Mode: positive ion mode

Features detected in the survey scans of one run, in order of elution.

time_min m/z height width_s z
7.48 124.956 1.1e1 7 -
7.50 158.001 1.3e1 6 -
7.50 155.976 1.2e1 6 -
7.50 260.884 8.1e0 9 -
7.50 100.080 7.5e0 13 -
7.52 108.963 2.2e1 17 -
7.52 313.901 1.4e1 8 -
7.52 223.993 1.0e1 12 -
7.52 236.937 9.1e0 7 -
7.53 340.864 5.1e0 6 -
7.55 243.885 2.0e1 28 -
7.55 250.856 1.0e1 23 -
7.55 195.918 9.1e0 9 -
7.55 255.843 4.1e0 10 -
7.57 128.028 1.0e1 10 -
7.58 178.990 1.6e1 9 -
7.58 250.860 1.1e1 8 -
7.62 156.967 9.1e0 14 -
7.63 211.429 7.1e0 9 -
7.65 130.965 2.0e1 15 -
7.65 259.853 1.4e1 5 -
7.65 183.925 1.3e1 12 -
7.65 223.986 9.1e0 21 -
7.67 267.902 1.4e1 8 -
7.67 111.967 6.4e0 6 -
7.69 252.857 6.9e0 13 -
7.70 300.857 1.2e1 20 -
7.70 159.962 1.2e1 22 -
7.70 211.423 7.1e0 7 -
7.72 178.990 1.6e1 13 -
7.74 179.067 6.1e0 7 -
7.75 128.955 1.8e1 10 -
7.75 111.972 9.1e0 11 -
7.75 109.513 6.1e0 10 -
7.77 153.959 1.7e1 53 -
7.77 124.957 1.5e1 13 -
7.79 108.960 2.1e1 13 -
7.79 112.516 5.1e0 8 -
7.80 102.506 1.5e1 16 -
7.80 149.018 6.1e0 15 -
7.80 113.017 5.1e0 10 -
7.82 158.004 1.5e1 17 -
7.82 149.938 1.0e1 6 -
7.82 109.967 9.1e0 7 -
7.82 253.858 7.8e0 7 -
7.82 188.427 6.1e0 11 -
7.84 281.056 7.1e0 9 -
7.86 127.039 1.3e1 9 -
7.86 111.115 9.1e0 13 -
7.86 287.856 5.1e0 8 -
7.87 519.126 1.7e1 7 -
7.89 267.894 1.6e1 11 -
7.89 111.118 1.2e1 7 -
7.89 103.963 8.1e0 16 -
7.91 108.513 1.2e1 18 -
7.91 298.862 1.1e1 9 -
7.91 102.952 4.4e0 6 -
7.92 181.925 1.5e1 31 -
7.94 116.967 1.4e1 7 -
7.94 256.855 7.1e0 8 -
7.96 109.971 1.0e1 11 -
7.99 118.960 7.1e0 14 -
7.99 100.434 4.1e0 9 -
7.99 105.017 4.1e0 6 -
8.01 185.926 1.6e1 9 -
8.01 409.997 1.2e1 6 -
8.03 178.988 2.0e1 23 -
8.03 108.517 1.3e1 15 -
8.03 300.857 1.2e1 8 -
8.03 555.144 1.1e1 7 -
8.03 524.110 9.1e0 10 -
8.03 295.877 9.1e0 6 -
8.03 213.038 8.1e0 11 -
8.03 262.048 4.1e0 7 -
8.04 135.968 2.1e1 28 -
8.04 390.978 8.7e0 15 -
8.04 109.027 8.1e0 17 -
8.04 516.114 4.1e0 9 -
8.06 181.928 1.7e1 12 -
8.06 297.086 1.4e1 5 -
8.06 291.889 1.2e1 12 -
8.06 241.878 1.1e1 7 -
8.06 313.901 1.1e1 16 -
8.06 261.058 9.1e0 10 -
8.06 131.973 5.9e0 8 -
8.06 102.006 5.1e0 19 -
8.06 100.192 4.6e0 9 -
8.08 130.965 1.6e1 16 -
8.08 102.503 1.1e1 16 -
8.09 116.964 1.8e1 8 -
8.09 101.073 6.1e0 9 -
8.09 110.983 4.1e0 8 -
8.11 184.923 1.2e1 9 -
8.11 102.092 5.1e0 7 -
8.16 111.518 1.3e1 13 -
8.18 281.047 1.1e1 6 -
8.18 108.515 1.1e1 15 -
8.20 211.429 8.1e0 7 -
8.20 179.993 6.1e0 10 -
8.21 108.962 2.1e1 32 -
8.21 185.923 1.6e1 22 -
8.21 175.149 1.0e1 11 -
8.21 155.007 6.1e0 11 -
8.23 109.968 1.8e1 4 -
8.23 229.201 1.2e1 17 -
8.23 193.155 9.1e0 9 -
8.23 100.280 5.1e0 4 -
8.25 297.081 1.4e1 8 -
8.25 161.970 1.1e1 6 -
8.25 259.853 1.0e1 9 -
8.25 100.466 6.8e0 12 -
8.26 127.037 5.1e0 12 -
8.28 159.966 1.3e1 32 -
8.28 284.910 9.1e0 6 -
8.30 181.126 1.0e1 14 -
8.31 124.958 1.2e1 7 -
8.31 300.865 1.1e1 6 -
8.33 313.905 8.1e0 9 -
8.35 267.895 1.0e1 12 -
8.35 124.963 9.3e0 8 -
8.35 189.926 9.1e0 21 -
8.35 128.028 7.8e0 11 -
8.35 183.965 6.1e0 9 -
8.35 110.980 5.1e0 10 -
8.37 268.895 5.1e0 8 -
8.38 110.975 1.0e1 7 -
8.38 391.275 1.0e1 9 -
8.40 111.520 1.1e1 7 -
8.40 223.988 1.1e1 12 -
8.40 306.882 1.0e1 7 -
8.40 117.930 8.5e0 10 -
8.40 108.518 8.1e0 10 -
8.42 118.960 9.1e0 16 -
8.42 109.515 8.1e0 7 -
8.43 142.989 1.9e1 8 -
8.43 244.881 6.3e0 8 -
8.43 103.957 6.1e0 8 -
8.45 108.963 1.7e1 18 -
8.45 523.098 6.1e0 11 -
8.47 187.923 2.1e1 10 -
8.47 130.967 1.8e1 12 -
8.47 181.927 1.4e1 8 -
8.47 151.099 5.5e0 10 -
8.48 102.968 1.0e1 5 -
8.50 607.144 2.0e1 4 -
8.50 135.969 1.8e1 17 -
8.50 252.857 1.1e1 7 -
8.50 267.904 9.2e0 7 -
8.52 100.956 1.5e1 23 -
8.52 127.037 7.1e0 9 -
8.52 153.128 7.1e0 7 -
8.54 113.011 6.1e0 12 -
8.55 102.009 7.1e0 12 -
8.59 181.922 1.2e1 9 -
8.59 532.123 7.1e0 4 -
8.59 111.968 7.1e0 10 -
8.60 496.233 9.1e0 7 -
8.60 129.124 9.1e0 11 -
8.60 533.227 8.1e0 8 -
8.62 185.988 1.5e1 18 -
8.62 102.506 1.5e1 29 -
8.62 410.982 1.3e1 5 -
8.62 108.513 1.1e1 15 -
8.62 202.425 7.7e0 4 -
8.64 533.209 1.7e1 6 -
8.64 114.952 1.3e1 4 -
8.64 479.027 1.1e1 9 -
8.64 161.970 7.1e0 8 -
8.65 158.005 1.3e1 9 -
8.65 103.961 8.9e0 23 -
8.67 241.882 1.9e1 4 -
8.69 313.899 1.3e1 9 -
8.69 245.875 1.2e1 7 -
8.69 641.152 6.6e0 8 -
8.69 289.855 6.1e0 9 -
8.69 418.216 6.1e0 13 -
8.71 153.959 1.8e1 12 -
8.71 183.921 1.0e1 6 -
8.72 124.957 1.2e1 14 -
8.72 244.886 8.1e0 9 -
8.74 130.964 1.3e1 9 -
8.74 171.150 8.1e0 9 -
8.74 161.972 8.1e0 16 -
8.76 245.881 1.7e1 11 -
8.76 189.929 1.3e1 10 -
8.76 129.128 1.0e1 13 -
8.77 128.951 1.8e1 26 -
8.77 184.927 1.7e1 10 -
8.77 410.977 8.1e0 7 -
8.79 118.965 1.3e1 14 -
8.79 306.886 1.2e1 10 -
8.79 111.118 1.1e1 8 -
8.81 135.970 2.0e1 12 -
8.81 102.955 8.5e0 7 -
8.81 605.158 5.1e0 13 -
8.81 146.954 5.1e0 4 -
8.82 116.971 1.2e1 9 -
8.82 100.388 4.1e0 13 -
8.84 116.968 1.2e1 13 -
8.84 158.006 1.1e1 6 -
